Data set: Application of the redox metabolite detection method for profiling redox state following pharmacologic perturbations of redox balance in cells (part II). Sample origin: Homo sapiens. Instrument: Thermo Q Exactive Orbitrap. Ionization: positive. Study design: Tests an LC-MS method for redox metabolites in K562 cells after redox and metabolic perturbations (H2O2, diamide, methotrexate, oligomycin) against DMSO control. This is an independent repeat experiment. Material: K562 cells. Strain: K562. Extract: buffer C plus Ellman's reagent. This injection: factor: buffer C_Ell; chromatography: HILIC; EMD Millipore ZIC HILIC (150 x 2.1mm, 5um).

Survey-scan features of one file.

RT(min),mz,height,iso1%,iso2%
7.62,161.092,1.6e5,-,-
7.62,237.196,1.4e5,-,-
7.62,123.055,1.3e5,-,-
7.62,285.091,1.1e5,-,-
7.62,146.092,1.1e5,-,-
7.62,372.065,9.7e4,-,-
7.62,144.065,9.6e4,-,-
7.62,415.210,8.8e4,-,-
7.62,560.469,8.7e4,-,-
7.62,576.409,8.6e4,-,-
7.62,157.133,8.2e4,-,-
7.62,436.341,8.2e4,-,-
7.62,251.185,7.9e4,-,-
7.62,360.361,6.8e4,-,-
7.62,82.014,6.3e4,-,-
7.62,526.430,5.3e4,-,-
7.65,233.063,4.2e5,-,-
7.65,276.143,3.3e5,-,-
7.65,417.208,1.8e5,-,-
7.65,428.275,1.3e5,-,-
7.65,664.459,7.9e4,-,-
7.65,252.009,6.7e4,-,-
7.65,84.044,6.5e4,-,-
7.65,218.102,5.6e4,-,-
7.65,220.133,5.4e4,-,-
7.69,163.109,3.7e5,-,-
7.69,119.085,1.6e5,-,-
7.69,285.081,9.9e4,-,-
7.69,186.076,8.1e4,-,-
7.69,144.029,5.5e4,-,-
7.73,162.107,7.3e5,-,-
7.73,162.119,7.2e5,-,-
7.73,162.101,1.4e5,-,-
7.73,128.953,1.4e5,-,-
7.73,153.041,1.1e5,-,-
7.73,307.064,1.0e5,-,-
7.73,102.091,8.9e4,-,-
7.73,172.169,8.7e4,-,-
7.73,121.040,6.3e4,-,-
7.76,236.014,4.7e5,-,-
7.76,279.101,2.5e5,-,-
7.76,162.166,1.6e5,-,-
7.76,219.174,1.4e5,-,-
7.76,371.112,1.3e5,-,-
7.76,159.117,1.1e5,-,-
7.76,147.114,9.5e4,-,-
7.76,173.056,8.2e4,-,-
7.76,227.175,8.1e4,-,-
7.76,230.114,7.6e4,-,-
7.76,138.055,6.8e4,-,-
7.76,304.247,6.8e4,-,-
7.76,250.188,6.6e4,-,-
7.76,318.079,6.6e4,-,-
7.80,313.143,1.8e5,-,-
7.80,112.112,1.4e5,-,-
7.80,225.098,1.3e5,-,-
7.80,407.110,1.2e5,-,-
7.80,251.075,1.1e5,-,-
7.80,440.205,9.3e4,-,-
7.80,134.081,8.6e4,-,-
7.80,265.179,5.9e4,-,-
7.83,405.569,2.9e5,-,-
7.83,230.186,2.6e5,-,-
7.83,115.123,8.4e4,-,-
7.83,293.063,8.0e4,-,-
7.87,277.089,8.5e5,13,-
7.87,213.063,4.6e5,-,-
7.87,832.114,2.9e5,23,-
7.87,129.066,1.6e5,-,-
7.87,392.192,1.5e5,-,-
7.87,221.113,1.4e5,-,-
7.87,199.169,1.4e5,-,-
7.87,854.093,1.2e5,-,-
7.87,274.187,1.2e5,-,-
7.87,192.086,9.1e4,-,-
7.87,157.133,8.8e4,-,-
7.87,596.216,8.4e4,-,-
7.87,398.239,7.7e4,-,-
7.87,434.334,5.5e4,-,-
7.91,213.123,8.9e5,11,-
7.91,156.102,8.1e5,9,-
7.91,145.049,5.6e5,-,-
7.91,391.101,3.8e5,-,-
7.91,85.028,3.3e5,-,-
7.91,127.039,3.1e5,-,-
7.91,220.071,1.8e5,-,-
7.91,112.076,1.6e5,-,-
7.91,414.140,1.5e5,-,-
7.91,316.188,1.5e5,-,-
7.91,413.083,1.5e5,-,-
7.91,386.146,1.3e5,-,-
7.91,390.105,1.2e5,-,-
7.91,281.029,9.2e4,-,-
7.91,389.214,9.0e4,-,-
7.91,399.080,8.5e4,-,-
7.91,414.177,8.1e4,-,-
7.91,488.177,8.0e4,-,-
7.91,328.106,7.6e4,-,-
7.91,307.026,7.2e4,-,-
7.91,400.243,6.4e4,-,-
